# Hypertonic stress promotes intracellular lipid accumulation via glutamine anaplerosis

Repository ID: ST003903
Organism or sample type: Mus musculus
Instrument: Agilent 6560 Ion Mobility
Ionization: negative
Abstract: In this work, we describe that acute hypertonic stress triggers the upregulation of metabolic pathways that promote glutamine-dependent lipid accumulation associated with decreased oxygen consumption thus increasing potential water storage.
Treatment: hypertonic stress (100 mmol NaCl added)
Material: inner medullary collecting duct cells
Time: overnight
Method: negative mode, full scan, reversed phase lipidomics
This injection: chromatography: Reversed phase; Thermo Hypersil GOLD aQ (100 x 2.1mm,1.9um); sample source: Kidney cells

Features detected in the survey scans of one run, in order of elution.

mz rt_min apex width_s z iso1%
264.9910 7.81 9.5e3 15 - -
297.0023 7.83 1.0e4 19 - -
377.0098 7.83 9.1e3 178 - -
508.3404 7.84 1.6e4 10 1 43
397.0152 7.84 1.0e4 39 - -
543.0266 7.84 9.3e3 135 - -
329.0089 7.84 8.7e3 6 - -
303.0044 7.86 8.9e3 30 - -
621.0374 7.86 8.3e3 8 - -
255.0038 7.88 8.0e3 17 - -
363.0088 7.89 1.1e4 201 - -
162.9824 7.89 8.4e3 26 - -
371.0105 7.93 1.0e4 162 - -
349.0084 7.93 1.0e4 82 - -
231.0036 7.93 9.7e3 103 - -
375.0082 7.93 8.9e3 47 - -
230.9879 7.93 8.9e3 20 - -
560.3717 7.94 1.6e4 10 1 49
289.0075 7.94 1.1e4 207 - -
285.0012 7.94 1.1e4 72 - -
273.0089 7.94 9.6e3 34 - -
242.9915 7.94 9.5e3 12 - -
251.0036 7.94 8.1e3 34 - -
391.0072 7.96 1.2e4 43 - -
379.0095 7.96 1.0e4 159 - -
329.0058 7.96 1.0e4 73 - -
539.0282 7.96 8.1e3 26 - -
286.9998 7.98 1.2e4 40 - -
451.0166 7.98 1.1e4 132 - -
663.0324 7.98 9.1e3 165 - -
327.0058 7.98 8.2e3 17 - -
325.0019 7.99 1.0e4 59 - -
283.0043 7.99 9.7e3 60 - -
667.0342 7.99 8.9e3 97 - -
409.0109 8.01 9.3e3 178 - -
681.0350 8.01 9.1e3 125 - -
347.0079 8.01 8.6e3 49 - -
559.0257 8.03 1.1e4 137 - -
369.0072 8.03 1.1e4 10 - -
459.0183 8.03 8.8e3 78 - -
357.1904 8.03 8.5e3 14 - -
292.9996 8.03 8.1e3 40 - -
648.4240 8.04 1.9e4 10 1 42
139.0067 8.04 1.1e4 11 - -
585.0267 8.04 9.1e3 153 - -
325.1847 8.06 2.8e4 10 - -
311.1689 8.06 2.4e4 10 - -
185.0275 8.06 2.3e4 8 - -
474.2856 8.06 1.9e4 14 1 41
453.3942 8.06 1.3e4 19 - -
265.1477 8.06 1.1e4 9 - -
569.0264 8.06 9.9e3 65 - -
523.4718 8.06 9.1e3 20 - -
297.1530 8.06 9.0e3 8 - -
287.1167 8.06 8.9e3 14 - -
539.4670 8.06 8.9e3 27 - -
231.0869 8.06 8.9e3 11 - -
345.1557 8.06 8.5e3 19 - -
393.0120 8.06 8.3e3 26 - -
461.2377 8.06 8.3e3 11 - -
331.1755 8.06 8.3e3 19 - -
511.4355 8.06 8.2e3 25 - -
315.1447 8.06 8.0e3 13 - -
165.0190 8.08 2.2e4 8 - -
355.2851 8.08 1.1e4 26 - -
493.0181 8.08 8.7e3 11 - -
415.2322 8.08 8.5e3 20 - -
551.4673 8.08 8.3e3 11 - -
245.1030 8.08 8.3e3 13 - -
299.1491 8.08 8.1e3 21 - -
515.0265 8.09 9.4e3 6 - -
389.2698 8.13 1.7e4 7 - -
631.0254 8.13 9.3e3 8 - -
457.0191 8.14 8.8e3 16 - -
230.9872 8.18 9.5e3 17 - -
325.0044 8.18 8.6e3 21 - -
219.0043 8.18 8.5e3 22 - -
299.0030 8.19 9.9e3 46 - -
560.3719 8.23 2.3e4 9 1 35
305.0083 8.23 9.7e3 29 - -
254.9877 8.23 9.1e3 9 - -
302.9995 8.23 8.2e3 5 - -
264.9910 8.24 1.1e4 20 - -
295.2640 8.24 1.0e4 10 - -
336.9994 8.24 9.6e3 12 - -
461.0193 8.24 8.7e3 40 - -
218.9876 8.24 7.9e3 10 - -
297.0024 8.26 9.3e3 37 - -
280.9996 8.28 1.1e4 58 - -
262.9936 8.28 8.3e3 6 - -
263.0102 8.28 8.1e3 6 - -
415.2850 8.29 9.9e3 9 - -
337.0282 8.29 8.2e3 14 - -
915.5979 8.34 1.7e4 7 1 58
299.0011 8.34 8.9e3 14 - -
315.0070 8.34 8.8e3 38 - -
461.0165 8.37 8.3e3 4 - -
301.0050 8.41 1.2e4 123 - -
223.0010 8.41 8.3e3 6 - -
582.4140 8.42 2.9e4 10 1 31
371.0071 8.44 8.7e3 9 - -
264.9954 8.47 1.0e4 10 - -
230.9874 8.47 8.3e3 8 - -
321.0064 8.49 9.4e3 25 - -
267.0001 8.52 8.4e3 22 - -
165.0404 8.52 8.4e3 6 - -
569.0218 8.52 8.1e3 6 - -
245.0023 8.54 8.7e3 10 - -
494.3608 8.57 9.2e3 10 - -
230.9953 8.57 8.5e3 7 - -
327.0031 8.57 8.3e3 31 - -
276.9957 8.61 1.1e4 39 - -
254.9881 8.61 9.5e3 29 - -
244.9980 8.61 9.3e3 31 - -
349.0061 8.61 8.1e3 18 - -
371.0110 8.62 9.8e3 32 - -
219.0040 8.62 8.1e3 23 - -
296.9980 8.62 8.0e3 5 - -
242.9917 8.66 1.0e4 21 - -
273.0092 8.69 1.1e4 32 - -
337.0080 8.69 9.9e3 34 - -
369.0040 8.71 1.2e4 69 - -
349.0098 8.71 1.1e4 7 - -
230.9989 8.71 9.4e3 20 - -
252.9909 8.71 8.2e3 87 - -
216.9935 8.71 8.1e3 5 - -
327.0065 8.71 8.1e3 6 - -
301.0071 8.72 1.1e4 21 - -
333.0092 8.72 1.1e4 39 - -
325.0021 8.72 9.9e3 40 - -
282.9993 8.72 9.5e3 10 - -
162.9826 8.72 9.4e3 40 - -
543.0267 8.72 9.3e3 17 - -
792.5374 8.72 8.8e3 9 1 49
222.9997 8.72 8.7e3 15 - -
808.5332 8.74 1.6e4 20 1 49
286.9995 8.74 1.2e4 17 - -
695.6365 8.74 1.1e4 5 - -
260.9985 8.74 8.6e3 25 - -
296.9963 8.74 8.4e3 13 - -
593.4052 8.76 1.4e4 9 - -
834.5495 8.77 2.1e4 32 1 50
395.2434 8.79 1.4e4 6 - -
1286.7558 8.79 1.2e4 5 1 86
751.0425 8.79 9.4e3 323 - -
111.0450 8.79 9.4e3 23 - -
307.0067 8.79 9.4e3 9 - -
409.0140 8.79 9.2e3 11 - -
790.5288 8.79 8.9e3 14 - -
1269.7646 8.81 2.5e4 7 1 83
173.0451 8.81 1.5e4 14 - -
515.0206 8.81 1.1e4 103 - -
459.2280 8.81 1.0e4 17 - -
695.0353 8.81 1.0e4 304 - -
489.2720 8.81 1.0e4 15 - -
587.0275 8.81 9.7e3 207 - -
139.0066 8.81 9.5e3 10 - -
543.0239 8.81 9.3e3 17 - -
415.2325 8.81 9.2e3 20 - -
837.0488 8.81 9.0e3 318 - -
431.2280 8.81 8.9e3 25 - -
857.0513 8.81 8.7e3 109 - -
553.4813 8.81 8.7e3 22 - -
453.3941 8.81 8.4e3 18 - -
231.0871 8.81 8.0e3 16 - -
925.0579 8.81 8.0e3 320 - -
165.0189 8.82 2.2e4 6 - -
185.0277 8.82 1.7e4 9 - -
525.0240 8.82 1.1e4 234 - -
627.0305 8.82 1.1e4 238 - -
265.1474 8.82 9.6e3 4 - -
507.0220 8.82 9.4e3 214 - -
523.4719 8.82 9.3e3 19 - -
387.2014 8.82 8.9e3 20 - -
403.1965 8.82 8.3e3 19 - -
673.0354 8.84 1.0e4 325 - -
685.0378 8.84 9.2e3 198 - -
667.0347 8.86 9.4e3 48 - -
505.3283 8.86 9.1e3 5 - -
127.0398 8.86 8.5e3 25 - -
825.0488 8.86 8.4e3 213 - -
263.0030 8.91 8.8e3 40 - -
379.0122 8.91 8.6e3 14 - -
845.0508 8.91 8.2e3 209 - -
287.0008 8.92 1.2e4 12 - -
327.0075 8.92 9.2e3 8 - -
439.0144 8.94 9.1e3 142 - -
297.0023 8.96 1.1e4 54 - -
305.0082 8.97 9.7e3 20 - -
245.0023 8.97 8.0e3 9 - -
337.0090 8.99 1.1e4 5 - -
347.0060 9.01 9.2e3 64 - -
457.0198 9.01 8.9e3 22 - -
327.2898 9.02 8.0e3 6 - -
230.9873 9.04 1.1e4 7 - -
231.0037 9.04 9.0e3 7 - -
323.0095 9.05 1.7e4 234 - -
299.0015 9.05 1.1e4 37 - -
218.9881 9.05 9.6e3 18 - -
263.0055 9.05 9.2e3 9 - -
337.0278 9.07 8.9e3 5 - -
465.4310 9.09 2.2e4 13 1 32
301.0035 9.09 1.3e4 39 - -
326.9996 9.09 9.3e3 14 - -
267.0004 9.09 9.2e3 23 - -
397.0127 9.12 1.1e4 76 - -
245.0033 9.12 8.7e3 10 - -
212.9975 9.14 8.2e3 96 - -
624.4246 9.15 2.8e4 9 1 40
273.0094 9.15 1.2e4 39 - -
419.0139 9.20 1.1e4 181 - -
369.0338 9.20 9.1e3 26 - -
858.5503 9.20 8.4e3 10 1 56
860.5641 9.20 8.4e3 33 - -
677.4335 9.24 1.8e4 9 1 54
369.3008 9.24 1.6e4 9 - -
335.2954 9.27 3.0e4 8 1 26
242.9913 9.27 1.2e4 25 - -
305.0203 9.27 8.6e3 17 - -
536.3716 9.29 1.7e4 8 1 37
244.9970 9.29 1.0e4 12 - -
327.0035 9.30 8.5e3 7 - -
813.5974 9.32 1.3e4 9 1 49
264.9911 9.32 1.2e4 51 - -
230.9969 9.32 1.0e4 11 - -
265.0089 9.32 9.7e3 51 - -
337.0072 9.34 1.1e4 36 - -
162.9825 9.34 1.1e4 35 - -
209.0033 9.34 1.1e4 260 - -
186.9996 9.34 9.7e3 147 - -
199.0009 9.34 7.9e3 109 - -
829.5929 9.35 2.3e4 20 1 53
176.9981 9.35 1.2e4 39 - -
413.0130 9.35 1.2e4 181 - -
419.0147 9.35 1.1e4 58 - -
241.0075 9.37 1.3e4 106 - -
363.2886 9.37 1.2e4 5 - -
451.0157 9.37 1.2e4 94 - -
321.0078 9.37 1.2e4 54 - -
274.9992 9.37 1.2e4 133 - -
224.9984 9.37 1.1e4 322 - -
231.0041 9.37 1.0e4 5 - -
1144.9258 9.37 9.3e3 150 - -
222.9988 9.37 8.3e3 36 - -
562.3875 9.39 1.6e4 17 - -
359.0034 9.39 1.2e4 115 - -
219.0039 9.39 1.0e4 38 - -
230.9882 9.39 9.8e3 5 - -
267.0004 9.39 9.5e3 38 - -
383.0120 9.40 1.4e4 322 - -
357.0045 9.40 1.4e4 238 - -
301.0071 9.40 1.4e4 17 - -
401.0102 9.40 1.4e4 162 - -
379.0086 9.40 1.2e4 32 - -
264.9955 9.40 1.1e4 6 - -
475.0196 9.40 1.0e4 304 - -
305.0067 9.40 1.0e4 14 - -
220.9849 9.40 8.8e3 85 - -
170.9874 9.40 8.5e3 116 - -
232.9846 9.40 8.4e3 34 - -
313.0061 9.42 1.1e4 272 - -
349.0075 9.42 1.1e4 48 - -
327.0074 9.42 1.1e4 7 - -
263.0048 9.42 1.0e4 19 - -
303.0013 9.42 1.0e4 18 - -
377.0098 9.42 1.0e4 93 - -
251.0041 9.42 9.2e3 13 - -
836.5644 9.44 1.6e4 16 1 55
323.0112 9.44 1.4e4 5 - -
276.9970 9.44 1.3e4 39 - -
369.0045 9.44 1.3e4 10 - -
281.0005 9.44 1.2e4 44 - -
299.0022 9.44 1.1e4 16 - -
429.0161 9.44 1.1e4 131 - -
343.0068 9.44 9.9e3 60 - -
331.0047 9.45 1.2e4 161 - -
471.0181 9.45 1.0e4 19 - -
311.0042 9.47 7.9e3 22 - -
595.0271 9.49 1.2e4 320 - -
531.0213 9.49 1.1e4 334 - -
729.0408 9.49 1.1e4 264 - -
617.0299 9.49 9.7e3 318 - -
699.0384 9.49 9.4e3 281 - -
232.9992 9.49 8.1e3 25 - -
693.0368 9.50 1.1e4 323 - -
553.0245 9.50 9.8e3 240 - -
759.0416 9.50 9.8e3 274 - -
891.0542 9.50 8.6e3 244 - -
778.5028 9.52 1.5e4 14 1 55
173.0452 9.52 1.3e4 16 - -
609.0300 9.52 1.2e4 320 - -
559.0263 9.52 1.1e4 203 - -
621.0327 9.52 1.1e4 320 - -
533.0232 9.52 1.0e4 92 - -
701.0380 9.52 1.0e4 242 - -
735.0419 9.52 9.9e3 318 - -
523.0216 9.52 9.8e3 312 - -
479.4454 9.52 9.6e3 12 - -
767.0448 9.52 9.3e3 321 - -
905.0554 9.52 8.7e3 241 - -
931.0575 9.52 7.9e3 242 - -
495.4411 9.54 1.8e4 17 1 36
863.5827 9.54 1.2e4 16 - -
762.5082 9.54 1.2e4 15 1 59
479.0205 9.54 1.1e4 331 - -
575.0282 9.54 1.1e4 248 - -
637.0327 9.54 1.1e4 322 - -
607.0311 9.54 1.1e4 322 - -
567.0243 9.54 1.0e4 327 - -
757.0427 9.54 1.0e4 307 - -
287.0031 9.54 1.0e4 4 - -
671.0367 9.54 1.0e4 330 - -
655.0346 9.54 1.0e4 322 - -
755.0426 9.54 9.9e3 320 - -
407.0104 9.54 9.7e3 232 - -
713.0384 9.54 9.6e3 320 - -
789.0454 9.54 9.2e3 321 2 91
603.0300 9.54 9.1e3 259 - -
445.2429 9.54 8.9e3 11 - -
831.0502 9.54 8.9e3 207 - -
763.0431 9.54 8.8e3 319 - -
777.0438 9.54 8.8e3 228 - -
859.0513 9.54 8.7e3 281 - -
491.2830 9.54 8.6e3 6 - -
919.0558 9.54 8.6e3 316 - -
899.0553 9.54 8.6e3 316 - -
245.1024 9.54 8.5e3 9 - -
417.2111 9.54 8.5e3 5 - -
857.0513 9.54 8.5e3 123 - -
897.0549 9.54 8.4e3 240 - -
423.3837 9.54 8.3e3 31 - -
871.0522 9.54 8.3e3 320 - -
565.5178 9.54 8.1e3 21 - -
885.0537 9.54 8.0e3 321 - -
243.1230 9.54 8.0e3 22 - -
965.0599 9.54 8.0e3 259 - -
265.1475 9.55 1.7e4 7 - -
489.2727 9.55 1.5e4 11 - -
846.5851 9.55 1.4e4 13 1 56
459.2289 9.55 1.4e4 10 - -
553.4816 9.55 1.3e4 10 - -
127.0400 9.55 1.2e4 15 - -
387.2012 9.55 1.2e4 12 - -
397.2072 9.55 1.2e4 7 - -
593.5133 9.55 1.2e4 13 - -
625.0319 9.55 1.1e4 325 - -
511.0231 9.55 1.1e4 323 - -
557.0268 9.55 1.1e4 174 - -
491.0189 9.55 1.1e4 268 - -
417.3004 9.55 1.1e4 5 - -
523.4722 9.55 1.1e4 17 - -
111.0451 9.55 1.1e4 12 - -
613.0281 9.55 1.1e4 324 - -
705.0385 9.55 1.1e4 251 - -
765.0442 9.55 1.0e4 323 - -
647.0331 9.55 1.0e4 321 - -
299.1495 9.55 1.0e4 14 - -
737.0415 9.55 1.0e4 319 - -
765.4694 9.55 1.0e4 4 - -
691.0364 9.55 1.0e4 320 - -
783.0450 9.55 1.0e4 252 - -
669.0353 9.55 9.8e3 318 - -
461.2374 9.55 9.8e3 14 - -
649.0322 9.55 9.7e3 275 - -
773.0431 9.55 9.7e3 295 - -
787.0454 9.55 9.7e3 320 - -
231.0872 9.55 9.7e3 12 - -
775.0437 9.55 9.6e3 317 - -
475.2551 9.55 9.5e3 7 - -
785.0456 9.55 9.4e3 318 - -
815.0483 9.55 9.4e3 296 - -
371.2057 9.55 9.4e3 5 - -
833.0494 9.55 9.4e3 308 - -
415.2325 9.55 9.3e3 14 - -
717.0405 9.55 9.3e3 318 - -
829.0496 9.55 9.3e3 244 - -
357.1902 9.55 9.2e3 16 - -
715.4460 9.55 9.1e3 4 - -
453.3943 9.55 8.8e3 23 - -
865.0523 9.55 8.7e3 216 - -
313.1642 9.55 8.6e3 6 - -
503.2846 9.55 8.4e3 4 - -
547.3090 9.55 8.4e3 7 - -
389.1808 9.55 8.4e3 9 - -
429.2111 9.55 8.4e3 6 - -
445.2051 9.55 8.2e3 4 - -
887.0535 9.55 8.2e3 321 - -
981.0622 9.55 8.1e3 239 - -
481.4246 9.55 7.9e3 11 - -
365.2671 9.55 7.9e3 5 - -
1270.7599 9.57 2.5e4 6 1 71
917.5388 9.57 2.2e4 8 1 58
1253.7694 9.57 2.0e4 7 1 79
139.0067 9.57 1.5e4 9 - -
185.0815 9.57 1.2e4 14 - -
373.1857 9.57 1.1e4 20 - -
431.2273 9.57 1.1e4 14 - -
657.0353 9.57 1.1e4 323 - -
473.0154 9.57 1.1e4 261 - -
345.1555 9.57 1.1e4 10 - -
